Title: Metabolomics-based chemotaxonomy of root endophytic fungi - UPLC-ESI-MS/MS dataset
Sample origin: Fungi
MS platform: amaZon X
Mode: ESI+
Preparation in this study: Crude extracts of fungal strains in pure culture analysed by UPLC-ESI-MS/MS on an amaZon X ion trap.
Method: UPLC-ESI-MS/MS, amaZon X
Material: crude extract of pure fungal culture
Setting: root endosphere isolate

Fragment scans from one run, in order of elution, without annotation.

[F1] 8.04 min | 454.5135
267.0604 44
278.9744 12
290.0920 65
291.0474 18
313.1924 11
323.1057 13
335.0971 88
336.1098 22
341.0846 19
352.0985 46
363.1307 13
378.2226 12
388.0536 14
391.0747 12
394.2812 17
395.2538 13
396.1161 15
401.0488 12
406.0385 32
406.2105 12
407.1340 14
408.1777 29
409.1310 12
411.0420 11
412.9944 15
414.1116 32
418.1525 33
419.1281 61
420.1224 21
420.3443 36
424.1346 17
426.1141 18
435.2476 37
436.2215 100
437.2873 58
438.2843 83

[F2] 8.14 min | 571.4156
497.0019 3
511.0005 34
512.0217 12
539.0132 16
540.0244 5
540.9576 9
555.9960 100
556.9666 31
557.9967 7

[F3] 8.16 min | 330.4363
294.3374 27
295.3661 6
312.3199 100
313.2999 20

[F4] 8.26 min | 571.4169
510.9966 25
512.0208 9
513.0336 3
525.0692 4
538.9517 18
540.0317 9
540.9596 13
553.0192 6
555.0134 5
555.9782 100
556.9498 35
557.9326 7

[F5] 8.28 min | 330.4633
294.3025 23
295.3366 6
310.2925 73
311.3114 43
312.2920 100
313.3083 22

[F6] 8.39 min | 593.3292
279.1893 5
489.2163 10
512.3606 5
517.0872 9
519.0215 10
521.1017 5
532.1765 5
532.9954 14
534.0047 16
534.9650 7
542.9894 10
543.9357 13
546.9442 37
547.9470 18
549.9464 5
555.2623 5
556.3077 7
557.3170 10
559.0050 4
560.9978 15
561.9868 54
562.9661 59
563.9952 37
564.9447 51
566.0015 18
573.3240 18
574.0181 11
574.9249 11
575.3024 11
575.9163 10
576.0919 6
576.3323 8
577.2402 100
577.9735 57
578.9354 15
591.3564 4

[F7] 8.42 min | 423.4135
195.0213 9
240.1022 4
251.1085 7
259.1473 5
261.2113 4
265.1241 4
267.2006 6
273.0965 5
277.1519 5
281.0959 8
295.0518 6
321.1597 7
323.0720 4
324.3633 4
325.2687 7
327.0205 3
335.1238 4
336.3806 5
339.1674 6
346.0688 4
348.1472 4
351.2251 4
353.1283 7
359.0525 4
361.1378 4
362.0366 6
378.0707 4
381.3467 4
387.2666 19
388.2671 7
391.0422 4
404.3165 12
405.2118 100
406.2253 33
407.2369 14
412.8968 5

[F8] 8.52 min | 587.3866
303.0175 19
304.0569 3
331.0149 100
332.0140 18
513.0060 5
522.9619 6
527.0056 51
527.9894 18
554.9625 77
555.9388 23
556.9297 3
559.0259 4

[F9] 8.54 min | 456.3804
364.2509 4
365.2703 3
382.3578 5
383.2854 3
386.4181 3
392.3545 5
394.3215 12
395.3345 3
402.3553 5
410.3202 4
411.3549 3
420.3451 74
421.3346 33
422.3491 7
436.1750 4
437.2749 5
438.3392 100
439.3444 27
440.3668 7

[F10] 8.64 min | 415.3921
119.1047 100
120.0688 10
127.0202 4
133.0541 14
247.0063 7
259.1062 6
277.0196 8
278.0859 5
279.0886 4
295.0777 23
397.1383 10
398.1429 7

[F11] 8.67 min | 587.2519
302.9677 16
314.0266 5
331.0235 66
332.0881 9
425.2743 10
426.3342 5
437.2141 13
438.1790 3
504.9972 4
511.0518 4
513.0212 5
523.0270 7
524.9786 3
526.2816 4
526.9573 37
528.0243 15
529.0931 3
530.9650 21
542.9900 4
543.2713 4
545.0486 4
551.2517 6
554.9644 100
555.9409 24
556.9465 12
558.9111 4
567.3130 10
568.2560 14
568.8934 3
569.2919 9
570.3182 6
570.9830 18
571.9835 13
572.9013 5

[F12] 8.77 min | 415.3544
119.0851 100
120.1140 7
127.0665 6
133.0732 14
186.7845 4
221.0625 4
230.9595 3
247.0168 3
258.8996 4
277.0679 19
295.0334 36
311.9906 3
341.1599 3
370.2280 6
381.9631 4
395.2773 9
396.3547 30
397.1858 22
398.4336 18

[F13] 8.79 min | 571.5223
511.0321 27
512.0228 10
513.0225 3
538.9809 15
539.9812 9
540.9546 16
542.0551 5
553.0415 9
555.0247 17
556.0034 100
557.0017 37
557.9120 5

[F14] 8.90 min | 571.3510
497.0641 3
511.0014 34
512.0621 12
513.0741 3
524.9839 3
525.9979 3
538.9988 24
540.0236 11
540.9796 18
541.9961 4
552.1387 3
552.9502 13
553.3973 5
554.1100 8
555.0337 11
555.9583 100
556.9679 31
557.9687 3

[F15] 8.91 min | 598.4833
252.3033 13
293.9119 20
320.9825 11
400.9107 11
477.9906 7
509.0605 7
521.1913 9
523.8655 10
527.0547 12
531.0090 14
536.9632 8
538.9711 16
539.2787 12
540.1920 14
550.9400 8
552.0754 21
552.9845 23
554.9080 50
555.9065 24
556.1860 18
566.0200 8
567.0326 13
567.9572 19
568.9943 100
569.9367 43
570.9219 29
571.5223 7
574.6785 7
579.1675 16
580.3278 33
580.9661 9
581.1588 22
582.0212 10
582.9683 19
583.9323 14
589.3030 9

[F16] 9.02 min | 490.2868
202.0690 5
230.0705 17
254.0333 6
266.0567 40
267.0625 5
280.0825 5
292.0863 22
293.0782 4
322.1138 12
332.1460 4
334.1248 8
350.1509 5
360.1853 16
361.1549 5
454.2416 7
470.2622 14
471.2282 14
472.2515 100
473.2712 31
474.3037 4

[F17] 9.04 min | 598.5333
196.0521 14
259.9905 15
355.9592 13
386.4188 24
394.1710 15
425.1778 19
464.9619 14
482.2926 13
504.1785 14
511.4878 26
512.1659 17
533.9218 18
536.0841 14
538.9979 17
544.2166 16
554.3599 33
554.8802 14
555.2028 42
555.9781 15
556.9976 13
557.9659 16
559.8969 20
561.2183 15
562.3975 13
563.1050 16
568.8884 19
569.9274 18
576.2891 13
579.1498 65
579.3127 13
580.2367 100
580.4410 30
581.2633 55
582.0475 26
582.2845 51
588.6622 20

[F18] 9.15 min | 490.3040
193.0271 4
202.0541 5
228.0126 5
229.9965 10
245.9891 9
263.9907 11
265.0140 5
266.1038 26
284.1682 4
290.0830 6
291.0881 4
292.0546 20
293.0805 6
294.0602 6
318.9714 8
320.0993 8
322.0699 9
332.0731 10
334.1919 8
360.2267 7
361.1597 5
376.2754 5
393.2798 7
409.2299 7
417.1804 4
438.2569 6
452.3625 8
453.2687 11
454.3079 9
455.2645 11
456.2840 59
470.2847 77
471.2691 70
472.2816 100
473.2684 46
474.2539 72

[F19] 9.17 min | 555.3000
509.0456 13
510.0287 5
510.9726 4
513.1646 4
523.0045 37
524.0192 15
525.0511 43
526.0287 22
537.0244 63
538.0108 18
539.0084 100

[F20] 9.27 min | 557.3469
513.0680 8
514.1008 3
525.0402 36
526.0173 35
527.0021 9
539.0207 100
540.0208 28
541.0651 8

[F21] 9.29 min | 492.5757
276.0718 3
438.1722 4
456.3113 25
457.3383 11
474.2951 100
475.2725 32
476.3070 7

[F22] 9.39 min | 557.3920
287.0192 4
513.0983 6
525.0145 43
526.0134 32
527.0165 14
539.0397 100
539.9993 27
541.0172 6

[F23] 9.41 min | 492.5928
456.2972 32
457.2465 10
473.3205 5
474.3016 100
475.2812 30
476.3005 14

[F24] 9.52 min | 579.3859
531.0210 17
531.9432 3
547.0084 6
548.0081 100
549.0002 59
549.9733 15
561.0012 8
562.1090 4

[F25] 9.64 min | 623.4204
277.0952 4
295.1616 9
351.1545 8
352.0123 3
368.3346 5
369.1194 41
370.0958 4
387.1306 4
405.0943 6
406.0363 4
423.2005 100
424.1795 11
425.0544 7
441.1933 22
447.2432 3
477.2447 45
477.7725 4
478.1969 6
495.2215 48
496.1794 17
515.1162 4
551.1670 78
552.2180 19
553.1716 6
569.1965 88
570.1759 19
571.1227 6
586.4772 6
587.3029 4
603.5148 6
604.2744 6
604.5431 5
605.2428 4
606.3782 3
621.2191 3

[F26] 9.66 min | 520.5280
184.0600 94
185.1263 5
449.0423 4
500.9903 14
502.2847 100
503.2579 19

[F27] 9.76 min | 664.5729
533.2141 5
551.2198 3
620.2411 4
646.2774 100
647.2746 43
648.2581 12

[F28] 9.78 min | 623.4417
294.9659 27
329.1519 20
337.1061 17
351.0632 31
369.0865 41
370.9925 21
423.1285 100
441.1905 16
465.1518 16
477.2681 54
478.2079 19
495.1873 32
521.3561 19
533.8976 27
551.1814 76
552.4867 19
558.3286 18
562.5074 17
566.4281 19
569.1008 55
569.6500 16
570.0997 19
576.1528 26
586.3683 21
588.3604 37
594.2305 18
596.9077 21
598.8969 15
603.8413 21
604.3952 78
605.2648 74
605.5753 27
606.2432 45
607.2659 45
609.5596 21
613.6799 16

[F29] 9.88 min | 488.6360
252.0872 5
264.0402 22
290.0356 13
292.1012 4
320.1470 7
332.1091 14
334.0740 3
348.1141 4
358.1010 4
436.2248 6
452.2750 6
454.2703 19
470.2773 100
471.2491 25
472.2635 21

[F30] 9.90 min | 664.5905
533.2302 3
549.2600 6
551.2329 5
552.2307 5
553.2427 4
606.2666 7
607.3765 8
620.3348 6
645.4011 3
646.3045 100
647.2730 28
648.2971 12

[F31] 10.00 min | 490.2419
256.0811 4
292.0291 4
316.1364 4
436.3132 18
437.3329 7
454.3288 84
455.2822 28
456.3220 4
472.2785 100
473.2432 27

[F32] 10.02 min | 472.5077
230.0532 9
236.0616 4
248.0843 7
298.1485 4
316.1523 8
324.1892 4
342.1809 5
436.2621 25
437.2946 8
438.3267 3
454.2533 100
455.2430 28
456.2711 12

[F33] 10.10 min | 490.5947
230.0342 3
256.1016 7
436.2847 8
437.2929 6
454.2474 72
455.2542 29
456.3774 6
472.3062 100
473.2778 27
474.2498 3

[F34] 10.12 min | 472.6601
274.0622 4
316.1164 12
454.2910 100
455.2682 32
456.2369 6

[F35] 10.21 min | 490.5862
229.9731 3
292.0916 4
436.2824 17
437.2470 6
454.2820 77
455.3026 27
456.3080 4
472.2928 100
473.2757 32
474.2698 5

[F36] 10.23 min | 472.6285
274.0703 4
316.1387 16
358.1841 3
454.2732 100
455.2538 34
456.2288 3

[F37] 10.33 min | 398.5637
296.2458 7
338.3493 100
339.3340 21
368.3137 4
380.3377 90
381.3416 24

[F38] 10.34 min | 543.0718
242.0496 4
243.0342 23
272.0301 100
273.0612 17
377.2537 3
409.2785 6
494.0146 4
511.0958 8
524.0428 16
525.0565 93
526.0411 25
527.1025 6

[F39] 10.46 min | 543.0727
242.9656 9
272.0303 100
272.9721 15
284.9933 9
311.1903 3
377.3678 3
393.2684 11
403.1155 3
409.3426 4
484.9857 5
485.2937 3
494.0839 7
495.1377 3
496.2374 3
497.0448 14
511.0157 11
512.0481 4
523.3030 5
524.0010 10
524.4080 5
525.0613 79
526.0554 29
526.9636 4
527.4264 3

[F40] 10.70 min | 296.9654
111.1134 36
133.0836 12
165.0105 25
213.1099 30
218.2719 24
241.2725 19
254.1157 16
255.2395 4
272.7406 39
277.1157 60
278.1562 100
279.1836 79
